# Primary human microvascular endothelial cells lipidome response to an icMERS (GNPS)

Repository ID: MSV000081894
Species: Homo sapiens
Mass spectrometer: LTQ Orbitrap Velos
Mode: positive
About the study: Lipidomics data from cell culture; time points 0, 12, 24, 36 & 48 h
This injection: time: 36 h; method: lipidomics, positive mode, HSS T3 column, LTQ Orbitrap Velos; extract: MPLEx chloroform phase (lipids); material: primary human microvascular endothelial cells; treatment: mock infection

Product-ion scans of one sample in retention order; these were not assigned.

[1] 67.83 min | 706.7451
mz[95.0856] = 28; mz[97.1012] = 29; mz[109.1008] = 30; mz[111.1168] = 27; mz[123.1170] = 27; mz[124.9997] = 24; mz[184.0736] = 999; mz[706.7464] = 172

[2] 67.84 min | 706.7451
mz[184.0547] = 304; mz[366.3482] = 34; mz[446.4368] = 35; mz[594.3632] = 35; mz[648.6738] = 182; mz[660.7622] = 60; mz[670.8115] = 90; mz[671.7893] = 83; mz[688.7979] = 999; mz[689.7360] = 614

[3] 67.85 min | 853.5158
mz[123.1164] = 26; mz[124.9992] = 36; mz[146.9819] = 77; mz[184.0735] = 999; mz[185.0771] = 106; mz[479.4812] = 32; mz[647.6299] = 37; mz[648.6431] = 41; mz[794.6061] = 68; mz[795.7934] = 97

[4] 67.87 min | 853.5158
mz[479.5443] = 999; mz[793.7139] = 104; mz[794.7669] = 93; mz[795.8735] = 72; mz[834.8710] = 45; mz[836.4227] = 808

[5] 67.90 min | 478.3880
mz[123.1541] = 136; mz[135.1482] = 70; mz[168.1168] = 83; mz[354.4330] = 69; mz[376.4501] = 75; mz[433.4794] = 563; mz[442.7505] = 77; mz[447.5278] = 91; mz[460.4998] = 999; mz[461.4178] = 421

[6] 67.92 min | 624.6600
mz[267.2535] = 253; mz[268.2883] = 226; mz[296.3612] = 260; mz[323.3491] = 304; mz[324.3644] = 462; mz[368.4244] = 348; mz[589.6603] = 285; mz[605.6795] = 390; mz[606.7164] = 999; mz[607.6820] = 451

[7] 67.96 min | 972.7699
mz[353.2289] = 153; mz[355.2747] = 139; mz[383.2721] = 206; mz[437.3284] = 146; mz[439.3949] = 458; mz[467.3792] = 999; mz[483.4136] = 247; mz[609.4783] = 274; mz[796.6819] = 154; mz[814.7728] = 183

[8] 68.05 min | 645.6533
mz[435.4547] = 85; mz[449.4135] = 78; mz[477.4905] = 102; mz[505.5836] = 102; mz[519.5499] = 106; mz[547.5167] = 74; mz[561.5840] = 108; mz[587.6704] = 88; mz[609.7064] = 126; mz[627.6953] = 999

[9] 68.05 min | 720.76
mz[123.1171] = 24; mz[184.0735] = 999; mz[620.6382] = 32

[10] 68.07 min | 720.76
mz[184.0662] = 282; mz[579.7094] = 82; mz[590.8185] = 150; mz[595.3579] = 206; mz[620.7692] = 174; mz[662.7833] = 165; mz[684.8066] = 103; mz[685.7974] = 201; mz[702.8732] = 960; mz[703.8176] = 999

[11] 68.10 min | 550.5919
mz[294.3563] = 276; mz[295.3176] = 33; mz[296.3528] = 273; mz[478.6720] = 28; mz[532.6538] = 999; mz[533.6165] = 309

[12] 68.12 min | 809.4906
mz[340.0121] = 189; mz[417.4796] = 589; mz[418.4613] = 104; mz[435.4825] = 999; mz[436.4172] = 178; mz[792.3425] = 102; mz[793.4103] = 23

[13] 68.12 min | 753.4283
mz[95.0855] = 31; mz[109.1012] = 36; mz[123.1171] = 23; mz[340.0056] = 27; mz[529.3794] = 59; mz[585.4435] = 352; mz[640.4921] = 53; mz[641.5063] = 999; mz[696.5571] = 53; mz[697.5651] = 104

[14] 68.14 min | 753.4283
mz[340.0917] = 32; mz[361.3190] = 66; mz[379.3597] = 135; mz[392.2070] = 40; mz[641.5366] = 138; mz[695.5445] = 33; mz[696.6379] = 339; mz[697.5757] = 999; mz[734.8597] = 36; mz[735.7630] = 67

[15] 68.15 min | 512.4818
mz[300.3302] = 999; mz[494.5233] = 364; mz[495.4536] = 511

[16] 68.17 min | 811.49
mz[340.0718] = 194; mz[341.0236] = 123; mz[342.1098] = 128; mz[417.4832] = 581; mz[435.4647] = 879; mz[436.4660] = 999; mz[437.5054] = 736; mz[792.9299] = 142; mz[793.7429] = 371; mz[794.5718] = 284

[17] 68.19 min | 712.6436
mz[439.4149] = 468; mz[467.4539] = 979; mz[468.1187] = 25; mz[495.4855] = 999; mz[523.4974] = 45

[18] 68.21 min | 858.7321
mz[184.0181] = 999; mz[602.6838] = 26; mz[620.6132] = 35; mz[673.7084] = 32; mz[717.7766] = 516; mz[798.8889] = 21; mz[839.9326] = 35; mz[840.9273] = 101

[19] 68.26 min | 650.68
mz[295.2985] = 228; mz[323.3821] = 328; mz[351.4164] = 69; mz[356.4313] = 58; mz[590.6241] = 73; mz[604.6966] = 64; mz[615.7538] = 58; mz[622.8369] = 42; mz[632.7523] = 999; mz[633.7051] = 407

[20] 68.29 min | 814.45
mz[184.0497] = 786; mz[476.4375] = 239; mz[502.4838] = 270; mz[521.4766] = 955; mz[543.4545] = 385; mz[569.4664] = 476; mz[629.5767] = 920; mz[795.7937] = 686; mz[796.7673] = 467; mz[797.7541] = 999

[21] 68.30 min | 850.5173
mz[184.1714] = 546; mz[495.4092] = 425; mz[549.5050] = 359; mz[563.6387] = 238; mz[576.5909] = 349; mz[577.6102] = 324; mz[794.7905] = 454; mz[815.8531] = 326; mz[832.0717] = 290; mz[833.0240] = 999

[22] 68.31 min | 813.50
mz[184.0648] = 933; mz[420.4839] = 160; mz[435.4469] = 237; mz[436.4525] = 537; mz[437.5109] = 783; mz[627.7647] = 123; mz[628.7218] = 163; mz[795.0884] = 387; mz[795.8673] = 999; mz[796.7787] = 246

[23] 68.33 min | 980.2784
mz[149.0450] = 875; mz[221.0846] = 953; mz[225.0432] = 624; mz[239.0952] = 384; mz[281.0512] = 999; mz[299.0617] = 935; mz[341.0182] = 849; mz[355.0703] = 994; mz[359.0287] = 804; mz[415.0367] = 494

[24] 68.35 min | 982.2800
mz[149.0450] = 970; mz[221.0847] = 999; mz[225.0432] = 701; mz[239.0952] = 373; mz[281.0514] = 860; mz[299.0620] = 771; mz[341.0183] = 666; mz[342.0188] = 341; mz[355.0705] = 804; mz[359.0289] = 685

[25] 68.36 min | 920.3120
mz[149.0450] = 574; mz[184.0735] = 170; mz[221.0846] = 999; mz[222.0851] = 273; mz[225.0432] = 749; mz[226.0432] = 190; mz[239.0951] = 387; mz[281.0512] = 326; mz[295.1030] = 202; mz[299.0621] = 322

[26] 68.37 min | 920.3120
mz[149.0452] = 518; mz[184.0737] = 94; mz[207.0327] = 162; mz[221.0849] = 999; mz[225.0434] = 765; mz[239.0953] = 404; mz[281.0514] = 386; mz[295.1035] = 210; mz[299.0622] = 370; mz[355.0705] = 125

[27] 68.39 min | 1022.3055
mz[710.5128] = 362; mz[847.0078] = 149; mz[911.1014] = 192; mz[962.2401] = 235; mz[964.1439] = 230; mz[965.3235] = 146; mz[966.1769] = 315; mz[987.3311] = 183; mz[1005.1196] = 868; mz[1006.2473] = 999

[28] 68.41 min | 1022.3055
mz[614.6459] = 120; mz[710.6769] = 122; mz[766.8510] = 131; mz[767.9465] = 129; mz[882.0475] = 111; mz[909.9366] = 141; mz[910.8987] = 193; mz[966.2117] = 172; mz[1004.1188] = 999; mz[1005.0699] = 384

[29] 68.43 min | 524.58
mz[268.3112] = 334; mz[506.5990] = 999

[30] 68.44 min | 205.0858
mz[104.8713] = 872; mz[148.8479] = 999; mz[155.1347] = 812

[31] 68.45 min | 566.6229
mz[139.1508] = 33; mz[153.1686] = 43; mz[298.3567] = 41; mz[300.3580] = 275; mz[370.4264] = 422; mz[520.7045] = 45; mz[536.6599] = 47; mz[547.9033] = 113; mz[548.9063] = 268; mz[549.6725] = 999

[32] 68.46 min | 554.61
mz[297.7271] = 400; mz[535.1420] = 42; mz[536.5500] = 999

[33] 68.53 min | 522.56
mz[504.5435] = 999; mz[505.5213] = 937

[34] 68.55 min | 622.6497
mz[267.2395] = 900; mz[295.2844] = 65; mz[300.2868] = 121; mz[323.3302] = 999; mz[356.3551] = 206; mz[587.6201] = 40; mz[593.6870] = 92; mz[594.7067] = 45; mz[604.6713] = 330; mz[605.6731] = 75

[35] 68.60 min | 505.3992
mz[137.0277] = 119; mz[151.1696] = 116; mz[227.1497] = 86; mz[235.2841] = 104; mz[263.2294] = 244; mz[296.3205] = 114; mz[319.3694] = 164; mz[337.3933] = 109; mz[447.3872] = 88; mz[487.3448] = 999

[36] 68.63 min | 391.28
mz[113.0943] = 263; mz[149.0488] = 999; mz[167.0204] = 193; mz[261.1183] = 148; mz[279.1656] = 861; mz[373.3690] = 38

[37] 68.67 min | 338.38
mz[81.1010] = 47; mz[142.1528] = 55; mz[212.2147] = 81; mz[219.2664] = 58; mz[226.2553] = 86; mz[240.2604] = 109; mz[303.3019] = 624; mz[320.3580] = 92; mz[321.3008] = 999; mz[329.3672] = 44

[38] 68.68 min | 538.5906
mz[282.3230] = 40; mz[296.3635] = 35; mz[324.3634] = 6; mz[520.6426] = 126; mz[521.6201] = 17; mz[538.5831] = 999

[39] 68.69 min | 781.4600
mz[340.0207] = 165; mz[407.4301] = 999; mz[723.9462] = 104; mz[724.7479] = 190; mz[725.7241] = 185; mz[745.7172] = 94; mz[746.7515] = 296; mz[762.8328] = 183; mz[763.8375] = 463; mz[764.5668] = 204

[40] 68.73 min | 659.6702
mz[253.2408] = 86; mz[323.3528] = 101; mz[351.3367] = 96; mz[365.3860] = 104; mz[379.3561] = 89; mz[407.3818] = 96; mz[435.4758] = 87; mz[603.6086] = 92; mz[623.7795] = 89; mz[641.7627] = 999

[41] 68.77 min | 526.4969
mz[507.6698] = 999

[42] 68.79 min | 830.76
mz[184.0479] = 999; mz[645.5986] = 91; mz[689.6907] = 191; mz[770.9984] = 28; mz[771.7757] = 21; mz[772.8212] = 28; mz[794.9474] = 23; mz[812.8349] = 231; mz[813.8056] = 57

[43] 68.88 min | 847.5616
mz[184.0467] = 29; mz[321.9780] = 178; mz[473.5125] = 864; mz[490.9362] = 126; mz[491.5638] = 999; mz[662.7311] = 133; mz[788.0216] = 20; mz[829.1152] = 48; mz[830.3286] = 172

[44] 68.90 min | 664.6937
mz[167.1159] = 28; mz[551.6056] = 24; mz[552.3646] = 48; mz[590.7177] = 54; mz[607.3812] = 43; mz[608.4135] = 309; mz[611.6213] = 122; mz[629.6784] = 999; mz[646.6703] = 267; mz[647.6503] = 317

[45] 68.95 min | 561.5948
mz[151.1472] = 155; mz[379.4486] = 158; mz[393.4265] = 151; mz[407.4881] = 142; mz[421.4552] = 173; mz[435.4571] = 149; mz[449.5467] = 163; mz[463.5220] = 158; mz[505.5594] = 148; mz[543.5750] = 999

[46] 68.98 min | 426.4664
mz[324.3629] = 25; mz[338.3787] = 891; mz[339.3865] = 65; mz[340.3939] = 78; mz[356.3892] = 695; mz[382.4415] = 34; mz[426.4673] = 999

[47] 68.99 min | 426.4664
mz[282.3486] = 24; mz[339.4137] = 999; mz[340.3981] = 103; mz[357.0933] = 31; mz[382.4670] = 70

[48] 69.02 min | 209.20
mz[139.1162] = 87; mz[148.9987] = 999; mz[152.9827] = 29; mz[167.0464] = 443; mz[182.2035] = 83; mz[190.9926] = 689

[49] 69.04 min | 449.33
mz[85.0829] = 400; mz[148.9606] = 145; mz[289.2357] = 259; mz[290.2544] = 869; mz[291.2506] = 999; mz[308.3058] = 428; mz[309.3087] = 224; mz[413.5037] = 98; mz[431.4734] = 438; mz[432.4103] = 123

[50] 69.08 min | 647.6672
mz[149.0768] = 77; mz[191.1794] = 80; mz[373.3736] = 369; mz[391.3858] = 780; mz[589.6113] = 366; mz[597.6011] = 150; mz[611.6516] = 358; mz[615.6535] = 91; mz[629.6225] = 999; mz[630.6667] = 77

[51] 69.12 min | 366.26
mz[102.1157] = 68; mz[126.9330] = 103; mz[130.9372] = 67; mz[166.2070] = 74; mz[167.8039] = 99; mz[197.0600] = 999; mz[232.1684] = 70; mz[321.2988] = 156; mz[348.2916] = 68; mz[364.2962] = 67

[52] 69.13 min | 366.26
mz[251.3080] = 113; mz[296.3620] = 276; mz[308.1996] = 230; mz[309.0333] = 298; mz[311.1980] = 184; mz[320.1994] = 121; mz[322.3604] = 131; mz[338.2135] = 247; mz[348.3399] = 999; mz[349.3245] = 475

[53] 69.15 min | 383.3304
mz[107.0763] = 80; mz[135.1630] = 99; mz[161.1693] = 102; mz[163.2064] = 147; mz[247.2293] = 218; mz[257.2380] = 103; mz[327.1777] = 195; mz[355.4226] = 88; mz[365.3437] = 999; mz[366.3768] = 154

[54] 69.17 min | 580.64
mz[282.3391] = 111; mz[296.3493] = 225; mz[300.3504] = 999; mz[301.3081] = 85; mz[328.3803] = 67; mz[342.3253] = 67; mz[352.4350] = 64; mz[561.7062] = 193; mz[562.6964] = 779; mz[563.6935] = 648

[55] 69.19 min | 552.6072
mz[296.3837] = 691; mz[297.3756] = 94; mz[534.6944] = 999; mz[535.6837] = 369

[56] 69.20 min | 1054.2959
mz[149.0450] = 647; mz[221.0846] = 717; mz[225.0431] = 517; mz[281.0512] = 765; mz[285.0098] = 414; mz[299.0620] = 672; mz[341.0180] = 526; mz[355.0703] = 999; mz[359.0286] = 528; mz[415.0367] = 322

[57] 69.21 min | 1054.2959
mz[266.9918] = 133; mz[281.0496] = 355; mz[299.0427] = 85; mz[341.0226] = 160; mz[355.0719] = 999; mz[415.0582] = 80; mz[429.1044] = 417; mz[503.0867] = 382; mz[577.0492] = 71; mz[1037.2865] = 55

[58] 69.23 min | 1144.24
mz[534.5238] = 28; mz[552.5870] = 356; mz[566.7308] = 48; mz[578.8165] = 32; mz[592.7490] = 999; mz[891.6079] = 91; mz[937.9389] = 35; mz[1084.1592] = 47; mz[1112.6593] = 27; mz[1126.0023] = 77

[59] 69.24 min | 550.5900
mz[267.2871] = 76; mz[270.2498] = 112; mz[282.3065] = 151; mz[294.3541] = 176; mz[298.3517] = 175; mz[300.3631] = 999; mz[350.3815] = 116; mz[426.4857] = 168; mz[532.6270] = 910; mz[533.5801] = 88

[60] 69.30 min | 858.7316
mz[184.0379] = 999; mz[620.5472] = 26; mz[673.7031] = 31; mz[717.8172] = 41; mz[798.8694] = 27; mz[802.7514] = 54; mz[839.9377] = 47; mz[840.9372] = 104; mz[841.9062] = 25

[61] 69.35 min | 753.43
mz[340.1341] = 244; mz[361.3828] = 496; mz[379.3857] = 944; mz[392.3586] = 254; mz[393.3842] = 193; mz[552.8020] = 231; mz[697.7697] = 145; mz[734.8542] = 396; mz[735.8123] = 999; mz[736.5226] = 311

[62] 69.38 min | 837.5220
mz[339.9997] = 151; mz[347.3853] = 21; mz[444.9171] = 32; mz[445.5416] = 577; mz[463.5092] = 999; mz[781.8462] = 23; mz[819.8772] = 51; mz[820.6014] = 84

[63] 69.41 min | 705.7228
mz[183.9911] = 114; mz[579.4520] = 60; mz[645.7242] = 38; mz[663.6757] = 42; mz[669.7231] = 120; mz[670.7325] = 46; mz[677.8589] = 32; mz[686.7582] = 61; mz[687.7745] = 999; mz[688.7465] = 419

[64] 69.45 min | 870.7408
mz[423.3176] = 93; mz[425.3481] = 184; mz[439.3600] = 127; mz[467.3742] = 94; mz[523.4903] = 327; mz[537.5199] = 99; mz[551.5222] = 999; mz[669.5933] = 112; mz[852.9056] = 106; mz[853.7946] = 187

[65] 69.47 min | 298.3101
mz[71.0058] = 73; mz[207.2465] = 74; mz[212.2425] = 139; mz[224.2013] = 106; mz[238.1759] = 188; mz[244.2873] = 70; mz[256.2521] = 107; mz[263.2038] = 72; mz[280.3297] = 999; mz[281.2819] = 516

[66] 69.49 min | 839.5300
mz[445.4874] = 632; mz[447.5172] = 539; mz[463.4914] = 934; mz[464.5660] = 473; mz[465.5151] = 999; mz[654.5775] = 114; mz[762.6426] = 162; mz[792.6448] = 280; mz[822.0052] = 225; mz[822.6935] = 175

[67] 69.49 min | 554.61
mz[296.3318] = 270; mz[297.3352] = 376; mz[298.3386] = 47; mz[300.3266] = 33; mz[301.3300] = 40; mz[535.6020] = 210; mz[536.6057] = 53; mz[554.6152] = 999

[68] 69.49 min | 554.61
mz[535.7458] = 999; mz[536.7595] = 62

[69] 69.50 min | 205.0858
mz[121.1031] = 939; mz[126.0125] = 851; mz[135.0812] = 984; mz[149.1326] = 992; mz[167.8895] = 866; mz[184.2162] = 999

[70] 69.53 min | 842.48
mz[521.4803] = 239; mz[543.4371] = 181; mz[549.4976] = 495; mz[569.5753] = 214; mz[571.4869] = 177; mz[577.5239] = 576; mz[597.5161] = 267; mz[657.6978] = 167; mz[825.0417] = 198; mz[825.7651] = 999

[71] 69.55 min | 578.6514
mz[294.3159] = 877; mz[296.3316] = 213; mz[322.3466] = 200; mz[324.3634] = 828; mz[328.3565] = 157; mz[560.6137] = 999; mz[561.6179] = 260

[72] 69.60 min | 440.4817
mz[244.3099] = 516; mz[328.4075] = 999; mz[384.4228] = 119; mz[422.4296] = 23; mz[423.4334] = 40

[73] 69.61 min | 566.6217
mz[282.3324] = 128; mz[296.3680] = 124; mz[300.3416] = 376; mz[310.3821] = 110; mz[352.4184] = 117; mz[356.4401] = 111; mz[370.4067] = 35; mz[547.8536] = 35; mz[548.7001] = 999; mz[549.6640] = 409

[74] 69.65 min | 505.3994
mz[125.0614] = 56; mz[137.0782] = 69; mz[165.1111] = 52; mz[174.2054] = 38; mz[199.1836] = 47; mz[245.2885] = 43; mz[253.1724] = 69; mz[267.2632] = 51; mz[347.3729] = 44; mz[487.5219] = 999

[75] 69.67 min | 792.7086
mz[493.4819] = 226; mz[495.5174] = 205; mz[519.5084] = 154; mz[521.4969] = 999; mz[523.5261] = 75; mz[535.5120] = 137; mz[547.5363] = 452; mz[549.5152] = 218; mz[575.5578] = 123; mz[775.7905] = 162

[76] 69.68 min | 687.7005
mz[95.0854] = 578; mz[97.1011] = 393; mz[109.1012] = 833; mz[111.1168] = 358; mz[123.1169] = 832; mz[137.1327] = 733; mz[151.1483] = 388; mz[165.1641] = 259; mz[183.1382] = 247; mz[687.6999] = 999

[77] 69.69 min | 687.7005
mz[463.5000] = 101; mz[477.5526] = 98; mz[505.5398] = 88; mz[519.5358] = 86; mz[533.6430] = 90; mz[547.6113] = 86; mz[561.6437] = 86; mz[603.6730] = 97; mz[651.7573] = 110; mz[669.7694] = 999

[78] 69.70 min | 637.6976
mz[95.0855] = 22; mz[259.2057] = 88; mz[300.3256] = 35; mz[301.3286] = 46; mz[439.3979] = 14; mz[525.1805] = 15; mz[567.6263] = 17; mz[581.2417] = 43; mz[591.6271] = 327; mz[637.7018] = 999

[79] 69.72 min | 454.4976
mz[216.2327] = 136; mz[282.3159] = 619; mz[283.3238] = 73; mz[284.3317] = 362; mz[300.3264] = 999; mz[410.4732] = 33; mz[454.4990] = 742

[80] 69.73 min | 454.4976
mz[216.2540] = 234; mz[283.3473] = 311; mz[284.3550] = 481; mz[300.3641] = 999; mz[301.0121] = 23; mz[399.1080] = 22

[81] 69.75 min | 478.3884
mz[123.1465] = 200; mz[125.0847] = 81; mz[295.3130] = 94; mz[324.3897] = 102; mz[337.2069] = 101; mz[352.3521] = 100; mz[379.3503] = 110; mz[433.3716] = 206; mz[460.5266] = 999; mz[461.4858] = 113

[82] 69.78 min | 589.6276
mz[151.1466] = 138; mz[193.1793] = 107; mz[365.4429] = 97; mz[379.4139] = 103; mz[393.3843] = 89; mz[421.4761] = 108; mz[463.5624] = 112; mz[477.5554] = 99; mz[505.7259] = 128; mz[571.6720] = 999

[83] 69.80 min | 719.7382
mz[184.0187] = 65; mz[578.5546] = 77; mz[645.8482] = 41; mz[659.8805] = 47; mz[663.8712] = 63; mz[683.7955] = 172; mz[684.8026] = 143; mz[700.8520] = 52; mz[701.8067] = 833; mz[702.7731] = 999

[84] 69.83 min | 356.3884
mz[338.4505] = 999; mz[339.4346] = 114

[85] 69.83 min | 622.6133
mz[267.2774] = 43; mz[282.3206] = 999; mz[298.3517] = 44; mz[300.3282] = 49; mz[323.3434] = 51; mz[370.3559] = 284; mz[591.6644] = 121; mz[592.6583] = 46; mz[604.6542] = 263; mz[605.7067] = 102

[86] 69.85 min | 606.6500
mz[97.1010] = 5; mz[111.1169] = 5; mz[284.2952] = 193; mz[300.3263] = 57; mz[312.3266] = 8; mz[326.3419] = 6; mz[340.3577] = 204; mz[356.3891] = 48; mz[606.6552] = 999

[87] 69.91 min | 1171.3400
mz[558.4872] = 338; mz[566.6955] = 339; mz[588.3804] = 312; mz[919.5762] = 680; mz[1016.7206] = 315; mz[1091.2399] = 430; mz[1111.1680] = 852; mz[1112.1241] = 508; mz[1135.9856] = 434; mz[1153.1904] = 999

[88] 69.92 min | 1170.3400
mz[604.8814] = 293; mz[926.1017] = 239; mz[958.0982] = 311; mz[980.5287] = 205; mz[1082.1069] = 223; mz[1108.2987] = 352; mz[1110.1666] = 316; mz[1113.2830] = 332; mz[1152.4335] = 999; mz[1153.3810] = 792

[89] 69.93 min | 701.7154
mz[95.0854] = 572; mz[97.1010] = 377; mz[109.1012] = 999; mz[111.1168] = 344; mz[113.0597] = 692; mz[123.1169] = 917; mz[137.0964] = 369; mz[137.1327] = 776; mz[151.1482] = 594; mz[155.1068] = 398

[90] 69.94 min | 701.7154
mz[267.2685] = 75; mz[323.2995] = 79; mz[365.3385] = 70; mz[407.3657] = 84; mz[449.4935] = 70; mz[491.4599] = 72; mz[533.6170] = 72; mz[643.6898] = 71; mz[665.8196] = 98; mz[683.7562] = 999

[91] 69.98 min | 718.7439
mz[577.6574] = 46; mz[662.7461] = 49; mz[682.7695] = 21; mz[683.8132] = 86; mz[686.7769] = 22; mz[700.8885] = 263; mz[701.7827] = 999

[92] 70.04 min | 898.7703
mz[465.3839] = 297; mz[467.3796] = 481; mz[551.5148] = 912; mz[599.5759] = 145; mz[600.5479] = 352; mz[601.5416] = 351; mz[711.5551] = 162; mz[722.6870] = 344; mz[881.0325] = 227; mz[881.8430] = 999

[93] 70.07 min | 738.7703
mz[378.3082] = 134; mz[439.2472] = 208; mz[650.7623] = 139; mz[673.8026] = 154; mz[675.8142] = 302; mz[680.7192] = 130; mz[685.8188] = 188; mz[703.7758] = 580; mz[720.7153] = 999; mz[721.6390] = 585

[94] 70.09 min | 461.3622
mz[99.1214] = 499; mz[141.1216] = 899; mz[149.0345] = 163; mz[155.1525] = 675; mz[167.1204] = 49; mz[289.1140] = 999; mz[303.1184] = 997; mz[307.2052] = 500; mz[321.2626] = 400; mz[443.4316] = 142

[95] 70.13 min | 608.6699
mz[139.0767] = 37; mz[272.3059] = 21; mz[296.3618] = 45; mz[300.3224] = 136; mz[352.4037] = 57; mz[356.4223] = 88; mz[370.3967] = 404; mz[590.6913] = 349; mz[591.6631] = 999

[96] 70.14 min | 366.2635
mz[105.1331] = 37; mz[121.1006] = 42; mz[174.1935] = 43; mz[182.0415] = 38; mz[197.0600] = 999; mz[261.1405] = 41; mz[286.3423] = 44; mz[321.2950] = 55; mz[354.2721] = 43; mz[366.2628] = 101

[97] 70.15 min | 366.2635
mz[88.1168] = 120; mz[296.3397] = 153; mz[306.3180] = 169; mz[309.0372] = 667; mz[311.3043] = 170; mz[320.3839] = 187; mz[338.7010] = 123; mz[340.2192] = 131; mz[348.4094] = 390; mz[349.2939] = 999

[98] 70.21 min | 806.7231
mz[507.5189] = 145; mz[509.5309] = 70; mz[521.4985] = 200; mz[533.5501] = 101; mz[535.5460] = 999; mz[547.5801] = 171; mz[549.5592] = 308; mz[561.5502] = 128; mz[563.5789] = 161; mz[789.8740] = 91

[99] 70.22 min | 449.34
mz[99.1380] = 267; mz[141.1078] = 999; mz[142.1420] = 840; mz[289.2679] = 550; mz[290.1766] = 904; mz[291.1613] = 723; mz[307.1557] = 123; mz[308.2006] = 333; mz[309.2246] = 259; mz[431.3687] = 702

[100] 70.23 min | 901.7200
mz[599.5930] = 76; mz[619.5721] = 54; mz[621.5572] = 999; mz[622.5401] = 161; mz[623.5652] = 49; mz[883.9453] = 35; mz[884.9151] = 21

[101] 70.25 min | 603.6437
mz[379.3810] = 141; mz[393.4263] = 137; mz[407.4532] = 127; mz[435.4424] = 143; mz[463.5440] = 138; mz[505.5192] = 155; mz[519.5437] = 148; mz[547.6109] = 168; mz[585.5854] = 999; mz[603.6355] = 282

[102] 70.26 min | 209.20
mz[149.0631] = 999; mz[167.0661] = 529; mz[168.1203] = 21; mz[182.2191] = 130; mz[191.1453] = 758

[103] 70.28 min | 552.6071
mz[297.3453] = 105; mz[300.3731] = 52; mz[534.6932] = 999; mz[535.6711] = 360

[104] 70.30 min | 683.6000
mz[115.0212] = 422; mz[143.0163] = 999; mz[161.0268] = 69; mz[201.1277] = 44; mz[202.1311] = 24; mz[552.6080] = 110

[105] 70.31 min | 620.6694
mz[312.3820] = 999; mz[326.3423] = 323; mz[602.7161] = 771; mz[603.7084] = 980

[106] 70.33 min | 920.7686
mz[311.2736] = 57; mz[573.5680] = 43; mz[575.5539] = 999; mz[599.5526] = 92; mz[621.5421] = 126; mz[623.5685] = 47; mz[647.5638] = 52; mz[649.5748] = 149; mz[885.8017] = 37; mz[903.8006] = 357

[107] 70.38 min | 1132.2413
mz[552.7268] = 992; mz[553.5560] = 174; mz[580.7320] = 999; mz[581.5135] = 214

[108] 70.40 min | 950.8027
mz[463.4173] = 213; mz[465.4009] = 265; mz[493.4228] = 892; mz[509.3679] = 568; mz[580.7127] = 703; mz[581.7003] = 287; mz[603.5848] = 999; mz[679.5483] = 240; mz[763.7299] = 658; mz[791.6744] = 356

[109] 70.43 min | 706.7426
mz[614.6469] = 21; mz[620.7953] = 26; mz[633.8486] = 28; mz[652.8539] = 36; mz[654.7134] = 128; mz[672.7006] = 999; mz[673.3115] = 23; mz[689.7603] = 103; mz[690.7341] = 311

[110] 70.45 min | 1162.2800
mz[581.1654] = 999; mz[581.8233] = 967; mz[582.5524] = 662; mz[583.5529] = 34

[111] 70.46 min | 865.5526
mz[340.0117] = 120; mz[473.5244] = 649; mz[491.4828] = 999; mz[847.9928] = 77; mz[848.6786] = 76

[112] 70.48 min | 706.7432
mz[632.8567] = 30; mz[653.7694] = 141; mz[671.7534] = 999; mz[688.7943] = 102; mz[689.8027] = 283

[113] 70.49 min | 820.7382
mz[521.5522] = 521; mz[535.5378] = 22; mz[547.6633] = 230; mz[549.5390] = 999; mz[575.5781] = 340; mz[577.5640] = 35; mz[603.6331] = 45; mz[803.7853] = 184

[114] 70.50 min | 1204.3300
mz[281.0424] = 639; mz[340.9927] = 429; mz[355.0853] = 579; mz[429.0114] = 999; mz[430.1221] = 474; mz[431.1638] = 520; mz[503.1538] = 539; mz[622.6763] = 400; mz[623.7375] = 800; mz[624.7009] = 630

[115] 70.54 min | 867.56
mz[340.0266] = 279; mz[342.0662] = 160; mz[473.5247] = 966; mz[474.6652] = 570; mz[475.5260] = 498; mz[491.5284] = 909; mz[492.5228] = 598; mz[809.9813] = 176; mz[848.9443] = 157; mz[850.1136] = 999

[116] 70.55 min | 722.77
mz[596.2772] = 22; mz[646.9055] = 32; mz[647.8547] = 115; mz[667.7583] = 25; mz[669.8379] = 202; mz[686.9336] = 37; mz[687.8318] = 634; mz[703.9198] = 38; mz[705.0140] = 369; mz[705.8489] = 999

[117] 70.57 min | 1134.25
mz[552.7900] = 619; mz[553.6926] = 890; mz[554.6476] = 284; mz[580.8408] = 637; mz[581.7164] = 999; mz[582.6288] = 339

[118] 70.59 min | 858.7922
mz[184.0521] = 590; mz[559.5367] = 228; mz[561.5417] = 427; mz[563.6050] = 205; mz[573.5679] = 294; mz[585.5026] = 174; mz[587.5847] = 376; mz[601.5892] = 531; mz[840.9792] = 429; mz[841.8598] = 999
